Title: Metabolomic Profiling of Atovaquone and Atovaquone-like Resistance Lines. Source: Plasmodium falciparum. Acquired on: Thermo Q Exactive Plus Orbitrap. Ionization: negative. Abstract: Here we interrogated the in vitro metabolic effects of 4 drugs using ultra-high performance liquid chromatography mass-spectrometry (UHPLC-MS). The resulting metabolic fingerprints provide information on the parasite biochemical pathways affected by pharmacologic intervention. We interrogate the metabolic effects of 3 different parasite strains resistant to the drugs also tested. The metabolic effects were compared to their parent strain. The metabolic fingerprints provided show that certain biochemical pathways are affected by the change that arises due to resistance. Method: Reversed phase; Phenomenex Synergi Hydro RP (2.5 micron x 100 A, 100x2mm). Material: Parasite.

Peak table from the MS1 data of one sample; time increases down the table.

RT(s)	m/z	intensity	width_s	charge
796	272.223	1.7e5	20	1
796	175.061	1.1e5	46	-
796	273.095	8.6e4	8	-
796	119.035	6.6e4	8	-
797	130.051	2.4e5	11	-
797	243.085	5.7e4	21	-
800	119.035	5.2e4	7	-
800	181.098	9.6e4	20	-
800	254.176	9.0e4	13	-
800	146.054	6.1e4	22	-
800	264.101	5.8e4	16	-
800	144.103	5.3e4	65	-
800	209.041	4.8e4	32	-
800	277.129	4.7e4	20	-
801	222.113	1.0e5	12	-
802	288.145	9.1e4	21	-
802	175.025	6.7e4	7	-
803	181.087	4.6e4	17	-
803	268.132	4.9e4	21	-
804	299.234	1.7e5	35	-
804	276.182	9.6e4	31	-
804	119.035	5.7e4	7	-
804	204.088	4.7e4	108	-
805	307.078	4.7e4	18	-
806	241.192	1.6e5	15	-
806	142.087	1.5e5	46	-
806	164.035	1.4e5	7	-
806	255.124	1.1e5	8	-
806	209.067	1.0e5	72	-
806	165.103	9.4e4	23	-
806	270.088	7.2e4	140	-
806	279.163	6.4e4	141	-
806	252.137	5.0e4	24	-
809	147.030	1.5e5	11	-
809	386.034	1.1e5	8	-
809	181.048	9.0e4	7	-
809	242.176	2.5e5	14	1
809	270.171	1.4e5	10	-
810	189.040	7.3e4	39	-
810	169.070	6.6e4	63	-
810	506.058	6.0e4	8	-
810	199.007	1.5e5	7	-
811	371.292	4.7e4	42	-
812	186.077	2.8e5	10	-
812	241.069	8.7e4	18	-
812	258.098	7.2e4	10	-
813	286.166	1.6e5	36	-
814	191.056	6.8e4	10	-
815	248.974	1.8e5	8	-
815	254.962	7.2e4	8	-
815	182.082	7.2e4	35	-
815	202.036	6.7e4	17	-
815	152.035	5.2e4	12	-
815	206.119	5.0e4	15	-
815	166.051	4.7e4	11	-
816	224.129	2.8e5	11	1
816	210.041	1.4e5	7	-
816	217.035	9.3e4	8	-
816	201.040	6.9e4	9	-
816	142.051	1.5e5	8	-
816	138.971	1.0e5	9	-
816	180.067	7.5e4	24	-
816	119.035	5.4e4	6	-
818	182.119	1.0e5	33	-
818	312.164	6.3e4	9	-
818	136.077	3.0e5	17	1
818	254.103	2.3e5	8	-
818	295.077	5.0e4	13	-
818	184.986	5.0e4	12	-
818	224.056	4.8e4	7	-
819	241.106	5.0e4	20	-
820	270.073	8.9e4	9	-
820	119.034	6.0e4	5	-
821	268.228	8.6e4	8	-
821	128.072	5.1e4	38	-
821	172.134	8.9e4	25	-
821	208.111	4.6e4	24	-
822	201.040	2.1e5	9	-
822	167.069	1.2e5	7	-
822	248.165	6.2e4	9	-
822	199.022	4.9e4	23	-
822	161.009	4.8e4	8	-
823	415.318	1.1e5	12	1
823	246.977	5.2e4	16	-
823	391.274	5.0e4	14	-
824	284.223	2.9e5	14	1
824	170.991	2.0e5	13	-
824	154.975	1.3e5	10	-
824	252.994	7.6e4	12	-
824	165.041	5.4e4	69	-
824	196.062	4.8e4	12	-
825	119.035	5.8e4	6	-
825	326.158	4.7e4	8	-
825	276.199	2.5e5	20	1
825	297.188	1.2e5	24	-
825	372.171	1.1e5	17	-
825	324.216	7.4e4	96	-
825	270.135	7.4e4	9	-
825	160.070	6.4e4	27	-
825	144.992	5.9e4	11	-
